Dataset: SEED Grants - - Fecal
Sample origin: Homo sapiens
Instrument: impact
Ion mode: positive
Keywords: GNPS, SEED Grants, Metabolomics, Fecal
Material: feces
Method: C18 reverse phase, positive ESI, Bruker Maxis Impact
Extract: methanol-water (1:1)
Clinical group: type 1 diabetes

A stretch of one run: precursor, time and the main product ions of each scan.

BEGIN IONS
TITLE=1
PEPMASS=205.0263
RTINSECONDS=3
84.960 100
98.987 43
174.985 34
116.998 22
144.993 19
135.008 18
184.973 17
156.979 14
163.001 14
102.971 13
END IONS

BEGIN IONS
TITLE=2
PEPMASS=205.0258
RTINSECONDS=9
84.960 100
174.985 59
98.987 44
116.998 22
163.003 20
102.970 18
135.008 18
156.976 12
144.993 11
184.972 11
END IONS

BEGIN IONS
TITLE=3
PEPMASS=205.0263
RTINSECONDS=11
84.961 100
98.988 50
174.985 43
116.999 32
144.992 25
163.004 24
156.976 18
184.970 15
135.006 14
102.970 13
END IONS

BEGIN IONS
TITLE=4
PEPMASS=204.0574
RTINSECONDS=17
102.092 100
84.082 16
202.182 14
85.066 11
98.977 9
123.117 7
81.068 7
128.107 7
119.019 6
103.095 5
END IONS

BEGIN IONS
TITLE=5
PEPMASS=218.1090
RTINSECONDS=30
215.025 100
218.110 88
105.035 61
191.025 60
147.035 56
197.012 48
174.985 48
198.996 48
173.016 45
179.002 44
END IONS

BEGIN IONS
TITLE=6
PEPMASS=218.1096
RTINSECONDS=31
215.026 100
105.035 77
173.015 62
218.113 58
147.034 50
197.014 49
179.003 48
198.997 43
174.986 39
129.023 36
END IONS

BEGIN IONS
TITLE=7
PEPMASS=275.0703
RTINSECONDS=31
234.953 100
173.013 46
191.023 44
252.964 30
155.003 25
147.033 14
209.034 9
129.024 9
189.010 9
216.944 9
END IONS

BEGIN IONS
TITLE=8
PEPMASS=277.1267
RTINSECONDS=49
234.953 100
252.963 30
216.943 20
235.952 16
189.045 16
259.117 15
198.931 12
219.055 12
171.034 10
207.055 9
END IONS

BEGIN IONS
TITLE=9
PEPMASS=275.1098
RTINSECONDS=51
234.953 100
252.964 26
216.942 18
259.117 15
198.933 14
235.952 12
230.011 9
189.043 9
275.113 8
207.057 7
END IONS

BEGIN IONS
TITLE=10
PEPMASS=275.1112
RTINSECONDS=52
234.953 100
252.964 30
275.111 22
235.953 15
216.943 14
189.043 12
198.933 10
259.117 10
207.057 9
248.021 8
END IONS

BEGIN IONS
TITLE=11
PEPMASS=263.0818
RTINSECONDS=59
261.132 100
171.086 10
217.077 10
163.004 5
199.065 5
180.091 3
118.047 3
144.993 3
98.988 3
191.060 2
END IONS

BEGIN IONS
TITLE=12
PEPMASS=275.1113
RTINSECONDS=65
234.954 100
252.964 32
275.112 23
216.942 14
235.952 12
259.114 8
198.933 7
176.942 5
236.950 5
217.106 4
END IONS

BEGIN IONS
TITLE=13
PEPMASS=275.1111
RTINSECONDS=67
234.954 100
252.964 29
216.943 19
275.112 18
235.954 8
198.932 7
158.930 6
259.117 6
84.961 6
253.957 5
END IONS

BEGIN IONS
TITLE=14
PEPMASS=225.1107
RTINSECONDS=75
174.986 100
184.971 44
156.977 29
138.964 12
202.981 12
105.036 12
120.955 10
166.964 10
176.982 9
84.960 9
END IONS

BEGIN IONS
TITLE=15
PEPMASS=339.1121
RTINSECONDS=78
337.106 100
258.963 31
276.975 16
233.968 11
183.100 9
308.904 9
198.998 8
105.035 8
197.011 8
331.215 7
END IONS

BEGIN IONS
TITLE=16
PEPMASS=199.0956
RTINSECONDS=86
174.985 100
176.982 55
156.976 24
158.969 20
194.994 19
138.965 13
105.033 10
120.955 8
107.052 7
140.960 7
END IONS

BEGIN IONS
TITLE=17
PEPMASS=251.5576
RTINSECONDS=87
234.953 100
139.040 20
216.944 17
198.932 17
227.024 11
245.032 8
128.986 7
235.951 7
165.008 6
163.031 6
END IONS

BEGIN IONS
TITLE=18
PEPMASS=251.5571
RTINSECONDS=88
234.953 100
139.039 17
216.943 15
235.953 9
198.931 8
215.022 6
174.984 5
227.024 4
123.046 4
98.976 3
END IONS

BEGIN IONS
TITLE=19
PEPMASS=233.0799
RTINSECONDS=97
216.942 100
198.932 91
105.041 40
215.020 37
98.987 31
84.960 29
56.967 22
152.956 21
230.938 20
212.923 20
END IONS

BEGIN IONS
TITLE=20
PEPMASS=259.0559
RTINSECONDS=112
234.953 100
217.040 60
199.030 28
252.964 23
199.000 22
216.941 21
235.049 18
235.951 13
248.943 13
198.933 13
END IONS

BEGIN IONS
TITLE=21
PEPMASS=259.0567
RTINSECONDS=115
234.953 100
217.041 64
199.029 43
252.960 37
235.050 32
198.997 21
235.953 21
181.019 19
216.940 18
236.949 15
END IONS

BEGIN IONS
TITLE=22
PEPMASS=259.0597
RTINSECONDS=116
234.953 100
217.041 65
252.962 37
199.028 31
235.050 26
216.942 19
181.018 17
248.944 17
212.923 14
235.951 13
END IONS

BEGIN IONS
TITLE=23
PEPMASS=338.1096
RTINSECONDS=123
258.963 100
294.921 57
312.932 46
338.107 45
233.968 28
242.950 16
276.971 15
260.955 15
198.996 14
305.049 14
END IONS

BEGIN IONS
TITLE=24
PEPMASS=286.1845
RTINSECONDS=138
249.162 100
219.151 59
177.141 47
267.172 35
237.161 32
221.166 18
286.184 17
250.165 16
191.156 13
178.143 11
END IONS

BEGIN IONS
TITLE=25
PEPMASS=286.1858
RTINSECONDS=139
249.161 100
177.140 67
219.151 64
267.171 43
237.160 40
221.166 30
286.184 28
250.163 23
191.157 19
217.077 14
END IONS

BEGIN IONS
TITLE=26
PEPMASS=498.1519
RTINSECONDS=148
185.082 100
153.056 22
197.083 12
186.086 9
227.094 8
194.059 7
115.040 6
317.083 6
170.059 6
209.081 6
END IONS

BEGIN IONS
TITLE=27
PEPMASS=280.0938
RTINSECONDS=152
124.088 100
204.045 59
108.045 57
156.013 46
92.050 38
213.115 19
186.034 13
185.081 7
122.072 7
153.055 7
END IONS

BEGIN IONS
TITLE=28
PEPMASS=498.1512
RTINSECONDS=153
185.082 100
153.056 22
317.085 15
186.086 14
209.084 11
197.082 9
170.059 7
313.097 7
167.073 6
227.094 6
END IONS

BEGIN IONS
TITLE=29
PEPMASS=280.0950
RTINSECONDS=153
124.088 100
108.045 59
204.045 58
156.013 50
92.050 35
213.114 18
186.034 16
125.090 8
122.072 7
205.048 6
END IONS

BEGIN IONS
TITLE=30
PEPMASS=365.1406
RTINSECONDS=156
363.164 100
305.159 34
335.050 9
347.169 9
353.054 5
306.163 4
124.088 3
204.047 3
233.074 3
226.048 3
END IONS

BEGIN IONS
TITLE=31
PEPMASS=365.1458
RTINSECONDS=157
363.164 100
305.158 28
365.151 14
335.047 6
353.061 4
347.164 3
303.114 3
306.163 3
198.057 3
261.066 2
END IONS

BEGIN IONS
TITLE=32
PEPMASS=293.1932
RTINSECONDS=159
202.109 100
145.051 57
102.092 52
123.117 35
258.964 23
81.070 15
275.141 14
291.125 9
193.139 9
84.083 9
END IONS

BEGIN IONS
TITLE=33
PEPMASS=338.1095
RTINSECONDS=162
338.110 100
258.965 79
294.918 63
312.929 49
276.910 48
276.972 33
217.078 27
323.198 26
233.075 25
267.046 25
END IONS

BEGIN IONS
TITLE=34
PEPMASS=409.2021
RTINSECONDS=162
409.202 100
391.195 93
407.189 57
392.199 16
347.173 5
393.205 3
345.187 3
339.217 2
370.884 2
END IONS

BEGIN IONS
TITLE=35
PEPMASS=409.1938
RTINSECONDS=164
409.195 100
391.196 76
407.190 54
392.198 12
347.172 9
345.187 4
243.055 3
203.060 2
215.025 2
179.006 2
END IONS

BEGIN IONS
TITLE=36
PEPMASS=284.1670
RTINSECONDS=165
177.140 100
247.146 64
191.156 59
265.147 57
237.161 35
219.152 24
223.146 19
266.147 16
205.136 12
248.150 10
END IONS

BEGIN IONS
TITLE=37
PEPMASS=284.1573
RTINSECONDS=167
265.142 100
284.157 44
167.072 25
266.146 22
215.062 16
233.071 12
282.143 11
107.051 9
249.158 9
195.101 8
END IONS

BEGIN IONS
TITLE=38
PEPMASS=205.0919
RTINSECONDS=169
163.029 100
84.960 54
161.066 51
181.039 47
139.053 43
145.019 40
119.002 39
100.992 39
126.044 35
189.044 27
END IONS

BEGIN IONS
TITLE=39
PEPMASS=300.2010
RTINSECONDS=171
202.108 100
145.051 72
143.095 59
216.125 57
123.117 45
159.068 43
245.151 37
263.177 37
281.188 27
99.045 26
END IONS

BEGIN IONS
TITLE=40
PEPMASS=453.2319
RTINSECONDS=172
453.232 100
435.222 68
451.215 42
436.225 12
437.228 3
391.202 3
409.174 2
414.861 2
267.161 2
149.061 1
END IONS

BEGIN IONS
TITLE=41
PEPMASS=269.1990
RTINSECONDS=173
70.066 100
267.159 32
112.088 27
191.120 17
251.179 15
177.046 13
205.135 11
195.055 11
204.139 9
159.033 9
END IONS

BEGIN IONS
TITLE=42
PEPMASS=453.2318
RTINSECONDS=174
451.217 100
453.230 96
435.220 65
436.223 14
391.197 5
149.060 5
450.233 5
283.153 4
389.215 4
251.126 4
END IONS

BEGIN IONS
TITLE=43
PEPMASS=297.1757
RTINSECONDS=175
297.175 100
261.162 72
279.174 59
233.167 37
258.966 21
262.163 14
102.092 13
202.110 12
205.172 10
215.024 10
END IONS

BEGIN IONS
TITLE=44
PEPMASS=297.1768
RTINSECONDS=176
297.175 100
231.056 91
249.067 77
261.162 74
279.171 73
213.045 42
233.167 41
102.092 30
191.154 25
237.161 21
END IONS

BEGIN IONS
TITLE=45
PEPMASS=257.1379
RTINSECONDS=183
217.077 100
235.087 45
199.066 38
234.952 27
215.059 15
257.138 12
181.054 9
215.027 9
233.070 9
252.964 6
END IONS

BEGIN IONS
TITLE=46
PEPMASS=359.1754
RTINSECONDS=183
235.087 100
217.077 92
199.067 38
233.072 13
236.090 9
181.055 8
218.080 8
215.062 7
182.082 5
359.173 4
END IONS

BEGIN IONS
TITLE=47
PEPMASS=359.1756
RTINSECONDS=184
235.087 100
217.077 88
199.066 32
233.072 13
181.055 8
215.061 8
236.091 7
218.080 5
359.173 3
253.098 3
END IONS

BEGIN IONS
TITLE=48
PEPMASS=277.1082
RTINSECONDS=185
234.953 100
252.964 34
216.942 29
235.953 20
217.079 16
235.087 14
215.061 13
233.076 11
123.117 8
215.025 8
END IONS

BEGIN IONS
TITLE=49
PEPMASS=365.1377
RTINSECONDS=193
365.139 100
167.071 29
247.087 15
363.179 14
275.083 14
363.147 12
349.206 11
181.052 10
231.094 9
345.174 9
END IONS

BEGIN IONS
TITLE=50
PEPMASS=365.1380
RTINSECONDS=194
365.140 100
167.071 65
247.087 46
275.084 34
349.206 32
181.056 25
363.184 22
345.182 20
249.115 20
231.097 19
END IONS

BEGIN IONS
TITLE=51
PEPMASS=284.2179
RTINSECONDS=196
70.066 100
181.051 28
112.088 27
237.030 6
71.070 5
182.053 4
219.018 3
113.091 3
128.987 3
153.056 3
END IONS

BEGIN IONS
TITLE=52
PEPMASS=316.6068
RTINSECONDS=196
149.061 100
105.035 35
247.086 24
249.115 23
181.052 23
167.072 18
98.976 16
229.075 15
187.075 14
231.095 11
END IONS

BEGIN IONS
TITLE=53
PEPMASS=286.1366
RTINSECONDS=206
257.099 100
231.085 33
249.093 30
213.072 24
286.140 23
229.093 22
245.072 20
263.080 18
239.088 18
217.074 16
END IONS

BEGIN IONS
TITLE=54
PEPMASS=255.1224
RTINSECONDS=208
235.183 100
253.195 38
207.188 29
138.116 22
234.953 16
236.187 14
255.124 12
151.126 12
253.144 11
167.120 10
END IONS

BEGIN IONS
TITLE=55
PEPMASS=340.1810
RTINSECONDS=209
263.084 100
105.034 88
245.072 82
338.172 72
338.110 62
163.079 60
227.061 48
181.053 45
321.221 39
323.234 36
END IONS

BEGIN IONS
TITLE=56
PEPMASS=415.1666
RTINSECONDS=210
245.072 100
263.082 96
227.061 41
246.075 11
264.086 10
209.050 9
415.168 7
281.093 6
189.045 5
228.065 4
END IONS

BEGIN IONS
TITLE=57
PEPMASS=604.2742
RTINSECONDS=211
415.167 100
263.083 55
245.072 31
416.170 20
227.061 9
264.086 5
433.177 4
417.171 4
281.093 3
246.076 3
END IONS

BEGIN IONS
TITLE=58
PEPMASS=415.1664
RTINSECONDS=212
245.072 100
263.083 93
227.061 40
246.076 11
264.086 11
209.051 8
415.167 7
281.093 5
189.046 5
228.065 4
END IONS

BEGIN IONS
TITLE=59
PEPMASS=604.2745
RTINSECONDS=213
415.167 100
263.082 60
245.072 33
416.170 20
227.061 9
264.086 6
433.178 5
417.171 4
281.093 3
246.076 3
END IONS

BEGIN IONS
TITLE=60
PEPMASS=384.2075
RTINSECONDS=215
384.207 100
381.699 21
107.050 20
89.060 17
381.199 10
133.086 10
207.054 8
251.084 8
249.103 8
382.200 7
END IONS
